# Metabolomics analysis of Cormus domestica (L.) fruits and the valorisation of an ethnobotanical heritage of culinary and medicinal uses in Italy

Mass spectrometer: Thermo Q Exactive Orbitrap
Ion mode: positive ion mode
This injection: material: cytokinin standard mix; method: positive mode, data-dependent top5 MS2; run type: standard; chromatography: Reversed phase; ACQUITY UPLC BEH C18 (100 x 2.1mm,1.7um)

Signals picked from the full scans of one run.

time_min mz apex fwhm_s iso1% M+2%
9.33 113.0232 2.1e5 6 - -
9.33 323.1829 1.9e5 6 - -
9.33 86.9525 1.9e5 23 - -
9.33 206.0714 1.8e5 8 - -
9.33 297.0824 1.5e5 6 - -
9.34 343.1539 1.3e6 5 22 -
9.34 177.0911 7.6e5 9 - -
9.34 268.1905 6.1e5 4 - -
9.34 360.1804 5.3e5 4 - -
9.34 413.2869 5.3e5 3 - -
9.34 381.1097 4.7e5 4 - -
9.34 105.0334 4.0e5 6 - -
9.34 88.9682 2.0e5 11 - -
9.36 185.0572 1.2e6 3 - -
9.36 283.1879 6.6e5 4 - -
9.37 220.1120 4.8e5 4 - -
9.37 307.1879 3.2e5 112 - -
9.37 221.1147 1.6e5 4 - -
9.39 312.2532 1.6e6 3 - -
9.39 177.1272 1.6e6 3 - -
9.39 284.2219 1.4e6 3 - -
9.39 175.1116 1.3e6 3 - -
9.39 298.2375 1.2e6 3 - -
9.39 349.1410 1.0e6 3 - -
9.39 193.1225 8.5e5 6 - -
9.39 233.2110 3.3e5 6 - -
9.39 115.0388 2.8e5 30 - -
9.39 176.0225 2.0e5 4 - -
9.40 273.1823 1.5e6 3 - -
9.40 216.9993 2.7e5 25 - -
9.40 143.0702 2.5e5 4 - -
9.40 492.8842 1.9e5 7 - -
9.41 251.1639 1.2e6 4 - -
9.41 277.2250 7.0e5 3 - -
9.41 137.0596 6.8e5 4 - -
9.41 130.0861 2.1e5 28 - -
9.43 253.1771 6.4e5 5 - -
9.43 299.2191 5.0e5 4 - -
9.43 239.1993 2.9e5 46 - -
9.43 197.0105 2.1e5 45 - -
9.44 363.1112 1.5e6 3 - -
9.44 369.1283 1.4e6 3 - -
9.44 135.0803 9.7e5 4 - -
9.44 310.2008 9.3e5 2 - -
9.44 191.1429 9.1e5 4 - -
9.44 223.0960 8.2e5 4 - -
9.44 192.9797 3.2e5 186 - -
9.44 415.3029 2.9e5 18 - -
9.44 127.0746 2.5e5 6 - -
9.45 258.2791 1.4e6 4 - -
9.45 350.2539 3.9e5 29 - -
9.45 116.9901 3.8e5 30 - -
9.45 331.1876 2.9e5 5 - -
9.45 119.9817 2.4e5 16 - -
9.45 174.9821 2.1e5 43 - -
9.47 365.2296 4.4e5 23 - -
9.47 106.0404 2.4e5 6 - -
9.48 211.1092 1.4e6 4 - -
9.48 312.2299 1.1e6 3 - -
9.48 340.2610 9.7e5 3 35 -
9.48 329.3160 7.8e5 3 - -
9.48 155.0467 4.0e5 6 - -
9.48 131.0103 3.6e5 5 - -
9.48 282.9050 2.1e5 42 - -
9.49 271.2201 1.6e6 3 - -
9.49 204.1416 3.3e5 3 - -
9.49 152.0084 2.7e5 125 - -
9.49 249.0455 2.3e5 65 - -
9.51 337.2349 8.2e5 5 - -
9.51 567.3059 6.9e5 4 - -
9.51 413.2869 4.1e5 4 - -
9.51 613.2769 3.5e5 4 - -
9.51 143.0702 2.9e5 6 - -
9.51 323.2556 2.3e5 13 - -
9.51 135.0027 2.2e5 14 - -
9.52 121.0283 1.5e6 3 - -
9.52 310.2008 1.5e6 3 - -
9.52 387.0776 1.1e6 5 - -
9.52 395.1378 9.2e5 5 - -
9.52 407.2038 7.5e5 4 - -
9.52 243.1355 7.3e5 4 - -
9.52 352.2478 7.2e5 8 - -
9.52 75.2841 7.0e5 5 - -
9.52 374.3260 6.8e5 3 - -
9.52 225.1842 3.6e5 6 - -
9.52 257.2110 3.3e5 15 - -
9.52 385.2921 2.8e5 8 - -
9.53 265.1772 1.0e6 4 - -
9.53 195.0656 4.5e5 28 - -
9.53 351.2143 3.5e5 14 - -
9.53 351.0902 3.0e5 13 - -
9.53 176.0227 2.1e5 6 - -
9.53 397.2562 2.0e5 8 - -
9.53 429.3187 1.7e5 6 - -
9.55 191.1793 1.3e6 3 - -
9.55 277.2137 7.7e5 10 - -
9.55 153.0701 5.0e5 206 - -
9.55 149.0058 4.6e5 98 - -
9.55 116.9814 4.5e5 24 - -
9.55 195.1742 3.0e5 12 - -
